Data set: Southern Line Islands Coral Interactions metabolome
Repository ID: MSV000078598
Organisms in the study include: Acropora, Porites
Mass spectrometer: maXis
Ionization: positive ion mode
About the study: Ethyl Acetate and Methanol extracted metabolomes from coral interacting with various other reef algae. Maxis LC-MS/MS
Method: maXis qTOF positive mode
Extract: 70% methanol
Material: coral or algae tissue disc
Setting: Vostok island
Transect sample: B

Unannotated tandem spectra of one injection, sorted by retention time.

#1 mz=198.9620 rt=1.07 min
# Main peaks [>25%]
95.081 96.941 116.933 120.954 121.938 121.964 122.947 132.954 133.076 134.941 136.968 138.955 139.954 141.962 148.954 154.958 156.966 158.967 174.974 175.967 176.984 178.986
# Other peaks [<25%]
123.948 175.990

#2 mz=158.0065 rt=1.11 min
# Main peaks [>25%]
97.958 98.956 106.962 106.995 107.959 110.083 111.003 111.959 115.967 116.975 119.944 124.974 125.957 133.976 134.941 142.083 142.983 154.062
# Other peaks [<25%]
110.909 111.085 128.939 144.081 156.079

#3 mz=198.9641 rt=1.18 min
# Main peaks [>25%]
117.992 122.945 138.950 140.956 150.970 156.955 156.975 174.914 174.972 176.970 197.075
# Other peaks [<25%]
117.953 118.038 120.951 122.999 135.113 158.110 158.969 164.967 175.974 176.978 194.991

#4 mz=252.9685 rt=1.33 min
# Main peaks [>25%]
95.093 152.955 165.905 166.898 178.061 178.903 182.932 198.928 199.930 200.928 216.935 218.941 221.925 234.950
# Other peaks [<25%]
140.926 140.961 144.856 144.995 146.938 148.947 158.930 160.903 163.906 199.955 200.946 209.936 214.957 217.947 218.903 219.746 236.938 236.956 239.918

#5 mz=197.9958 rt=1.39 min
# Main peaks [>25%]
54.934 116.933 116.977 120.955 122.947 134.944 138.953 140.956 147.013 152.955 154.986 155.057 156.960 157.972 158.970 159.967 168.933 169.104 174.971 176.966 179.978
# Other peaks [<25%]
101.959 103.948 111.077 113.047 117.058 132.897 132.975 133.982 137.976 148.962

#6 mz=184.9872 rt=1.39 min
# Main peaks [>25%]
77.102 97.959 98.963 102.974 104.932 104.962 111.960 114.966 114.983 115.965 116.972 120.944 120.962 124.979 125.975 126.967 133.977 148.959 150.953 165.031 174.977 175.984
# Other peaks [<25%]
62.044 114.951 117.011 119.968 133.099 138.967 156.971

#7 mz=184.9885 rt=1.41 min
# Main peaks [>25%]
97.957 98.964 100.952 101.956 102.956 104.065 105.960 114.966 116.971 120.941 125.953 126.967 128.966 133.976 138.957 140.980 142.986 156.977 158.952 169.902 172.958 176.970
# Other peaks [<25%]
89.062

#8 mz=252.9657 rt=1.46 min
# Main peaks [>25%]
130.999 140.916 174.956 180.927 182.093 198.926 199.918 200.921 208.947 216.941 218.926 221.916 234.983 236.942 245.901
# Other peaks [<25%]
125.962 156.971 162.096 166.926 167.915 168.933 182.911 183.126 193.911 217.852 234.942

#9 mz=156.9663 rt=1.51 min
# Main peaks [>25%]
88.954 96.998 97.957 98.956 100.928 106.965 106.993 107.963 116.929 116.978 120.925 122.045 126.969 127.009 128.927 128.955 133.981 134.983 136.935 137.934 152.947 154.982 155.086 156.966
# Other peaks [<25%]
115.964 124.985 128.061 143.968

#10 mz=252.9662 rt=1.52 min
# Main peaks [>25%]
130.887 134.939 136.928 148.971 150.923 153.083 156.968 165.062 169.922 179.975 180.917 198.245 198.934 200.924 208.924 216.934 234.951 235.947 236.935 242.926
# Other peaks [<25%]
116.933 133.864 155.002 200.045 218.935 245.128

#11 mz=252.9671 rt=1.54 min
# Main peaks [>25%]
114.955 120.955 123.081 148.108 149.906 152.070 155.918 164.970 180.927 181.924 184.981 198.931 199.914 214.948 216.942 236.954
# Other peaks [<25%]
140.959 158.924 174.927 190.020 210.989 212.089 217.935 231.091 234.950

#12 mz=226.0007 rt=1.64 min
# Main peaks [>25%]
96.994 100.954 101.950 104.955 114.959 116.942 116.973 117.932 120.955 122.964 124.119 126.971 132.051 132.954 132.972 138.962 152.925 156.976 166.964 174.987 184.970 192.912 196.910 208.910
# Other peaks [<25%]
146.916 158.972

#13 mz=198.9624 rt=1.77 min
# Main peaks [>25%]
63.072 105.073 119.966 120.952 121.949 122.949 123.017 132.922 134.942 138.954 138.973 139.958 140.957 152.950 156.962 174.973
# Other peaks [<25%]
116.931 158.125 168.964

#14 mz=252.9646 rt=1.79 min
# Main peaks [>25%]
85.046 121.108 150.962 151.918 168.977 176.941 180.922 181.953 184.981 198.929 199.938 200.932 214.889 216.945 217.952 218.943 225.910 234.951 235.945 236.948
# Other peaks [<25%]
154.913 174.985 198.188

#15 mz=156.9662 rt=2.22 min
# Main peaks [>25%]
89.949 97.961 98.955 100.956 105.999 106.964 106.991 110.072 115.877 116.929 120.949 123.048 124.975 133.979 134.977 136.935 155.084
# Other peaks [<25%]
99.907 115.973 121.923 134.940

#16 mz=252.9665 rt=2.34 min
# Main peaks [>25%]
102.974 129.013 136.919 138.981 140.919 172.909 185.924 194.952 196.932 198.929 199.932 200.868 200.921 201.102 216.942 217.947 233.943 234.952 235.949 236.941 250.865
# Other peaks [<25%]
133.910 167.918 169.972 201.913 218.888

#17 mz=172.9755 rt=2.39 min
# Main peaks [>25%]
120.953 138.951 138.957 138.964 156.961
# Other peaks [<25%]
116.934 116.985 120.938 121.121 122.120 129.106 129.958 143.060 152.947 167.060

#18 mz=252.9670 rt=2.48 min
# Main peaks [>25%]
93.071 120.953 138.962 143.088 144.918 174.982 181.967 188.036 190.951 198.924 216.930 217.931 234.947
# Other peaks [<25%]
136.919 149.102 149.930 168.072 179.924 181.916 199.932 200.917 202.091 216.938 246.960

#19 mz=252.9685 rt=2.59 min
# Main peaks [>25%]
54.997 130.992 134.944 136.977 152.952 163.074 181.090 185.935 198.930 199.933 200.927 216.941 217.938 218.897 218.935 234.950 236.946
# Other peaks [<25%]
180.916 192.937 219.132 235.044

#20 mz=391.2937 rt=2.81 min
# Main peaks [>25%]
127.083 149.022 164.921 166.939 188.922 200.927 265.211 280.127 282.882 332.899 339.402 346.871 368.861
# Other peaks [<25%]
253.195 262.901 263.024 277.120 283.213 290.820 300.891

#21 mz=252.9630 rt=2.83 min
# Main peaks [>25%]
122.984 125.939 138.964 154.930 156.978 180.919 184.918 198.928 199.932 200.926 208.923 216.939 227.886 234.928 234.959 235.746 236.950 237.007
# Other peaks [<25%]
96.106 124.994 150.958 172.917 185.938 199.854 206.939 219.003 219.935 235.065

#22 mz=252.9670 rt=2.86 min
# Main peaks [>25%]
138.969 149.064 150.917 156.971 165.910 181.058 185.927 198.929 199.921 200.926 201.921 208.924 213.945 216.939 224.912 234.947
# Other peaks [<25%]
121.100 123.022 124.055 129.065 133.908 168.920 207.976 218.885 219.162 221.839 236.269 236.930

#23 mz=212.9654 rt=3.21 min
# Main peaks [>25%]
84.948 94.034 96.947 97.961 104.959 120.951 123.957 132.906 136.947 138.964 142.979 156.976 170.959 174.990 186.943
# Other peaks [<25%]
94.881 160.981

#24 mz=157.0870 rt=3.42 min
# Main peaks [>25%]
97.886 97.957 106.964 109.074 115.971 116.978 124.975 130.003 133.979 134.942 138.950 157.090
# Other peaks [<25%]
98.960 125.030

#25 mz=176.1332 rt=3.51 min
# Main peaks [>25%]
96.941 100.950 106.964 115.969 116.940 117.927 121.936 126.969 133.982 134.940 136.980 138.954 139.956 156.963 157.957 158.975 159.960 174.112
# Other peaks [<25%]
106.991

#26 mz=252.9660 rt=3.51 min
# Main peaks [>25%]
95.089 130.112 137.098 138.963 140.916 148.059 149.090 150.968 162.064 164.084 165.026 170.006 171.069 198.933 199.934 200.930 216.936 218.932 234.953 236.970 238.081
# Other peaks [<25%]
94.906 101.945 128.149 231.787 252.964

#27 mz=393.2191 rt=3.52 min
# Main peaks [>25%]
121.032 149.021 171.035 175.117 193.070 224.972 234.145 238.081 252.923 261.040 264.825 271.930 281.815 290.858 294.928 306.828 308.909 311.896 331.101 340.356 351.155 371.231
# Other peaks [<25%]
204.891 215.018 261.909 305.953

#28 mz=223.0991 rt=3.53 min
# Main peaks [>25%]
55.017 98.960 99.079 106.067 116.935 116.970 121.067 121.104 134.937 138.961 140.959 144.083 149.901 156.975 171.045 174.985 179.980 181.954 184.967
# Other peaks [<25%]
134.065 153.181 166.957 186.933

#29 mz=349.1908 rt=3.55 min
# Main peaks [>25%]
131.047 163.046 184.870 194.078 197.942 224.101 232.934 258.957 265.149 265.970 276.157 280.900 300.898 305.873 312.090 315.867

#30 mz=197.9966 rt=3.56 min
# Main peaks [>25%]
113.942 122.949 126.962 134.941 136.952 138.039 138.949 140.963 142.963 150.977 152.952 154.070 156.961 157.967 158.972 163.949 174.971 175.965 175.986 176.978
# Other peaks [<25%]
101.975 109.099 116.978 120.955 156.998 160.119 165.958 167.926

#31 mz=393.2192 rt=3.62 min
# Main peaks [>25%]
114.137 126.053 129.965 144.985 149.024 186.090 192.020 192.061 192.879 194.075 205.129 210.960 213.149 215.126 231.000 236.998 238.072 239.009 246.070 254.140 258.864 274.710 283.120 303.129 316.221 323.883 330.095 330.882 331.102 331.126 337.886 346.118 347.090 347.120 362.111 391.176

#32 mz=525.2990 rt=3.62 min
# Main peaks [>25%]
129.095 145.096 166.053 222.109 250.085 303.136 336.705 339.688 341.154 365.703 367.158 373.232 378.166 379.177 412.835 414.268 433.472 434.828 434.882 449.737 452.544 455.785 460.219 461.052 463.812 480.523 484.370 490.835 491.995 499.155 500.347 505.310 506.824 512.215 516.277 517.784

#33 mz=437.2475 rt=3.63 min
# Main peaks [>25%]
98.962 165.024 211.134 226.066 237.029 241.035 264.061 282.882 286.903 297.837 305.205 318.879 329.011 331.329 333.296 339.234 341.886 342.913 343.850 351.327 368.892 378.886 388.857 394.996 395.134 414.884
# Other peaks [<25%]
227.132 361.767 361.926

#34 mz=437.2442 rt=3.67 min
# Main peaks [>25%]
125.081 129.102 214.018 252.894 281.147 292.080 293.849 295.140 302.831 314.069 319.880 323.872 323.915 337.191 338.131 338.838 339.853 343.838 345.931 350.316 354.355 361.142 376.179 388.900 421.869 422.724 423.272 427.830 435.251
# Other peaks [<25%]
354.010 382.848 401.079

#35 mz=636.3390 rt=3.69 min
# Main peaks [>25%]
226.114 368.284 398.095 411.215 430.259 464.880 503.974 538.009 542.756 573.862 579.746 592.874 636.333
# Other peaks [<25%]
424.798 450.903 464.846 495.573 502.291 509.269 539.464 551.747 601.775 602.674 603.774 630.807

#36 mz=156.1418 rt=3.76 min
# Main peaks [>25%]
88.952 106.963 115.052 116.972 131.981 133.980 134.944
# Other peaks [<25%]
75.998 115.967 118.965 130.071 136.975 138.950 152.953 154.062

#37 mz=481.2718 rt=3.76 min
# Main peaks [>25%]
138.154 146.061 189.124 200.104 209.126 241.190 301.168 320.935 324.245 328.889 334.868 344.955 352.249 356.900 363.359 370.136 378.658 399.204 399.896 433.850 462.275 475.228 479.141 479.202 479.246

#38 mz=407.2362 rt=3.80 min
# Main peaks [>25%]
179.111 185.119 214.998 216.099 224.122 230.894 231.209 232.913 236.915 257.157 261.101 262.911 285.872 287.092 293.034 296.927 306.897 320.899 329.853 330.797 332.076 333.834 339.243 345.158 366.815 372.817 383.826 385.911 405.249
# Other peaks [<25%]
83.046

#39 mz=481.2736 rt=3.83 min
# Main peaks [>25%]
133.112 164.922 187.031 297.858 313.854 318.064 318.135 334.183 336.862 345.949 361.207 369.240 379.347 385.110 391.857 398.790 419.225 425.327 425.368 426.950 442.226 451.326 476.739 479.258
# Other peaks [<25%]
344.951

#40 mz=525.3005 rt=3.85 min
# Main peaks [>25%]
133.986 192.116 199.008 233.116 237.126 239.942 262.182 275.073 291.224 303.133 310.846 313.205 321.120 325.181 348.813 356.422 363.256 364.110 379.867 380.887 390.460 400.840 404.254 412.875 413.976 414.814 425.495 428.324 479.441 482.837 484.838 491.302 492.851 506.747 511.278 523.200
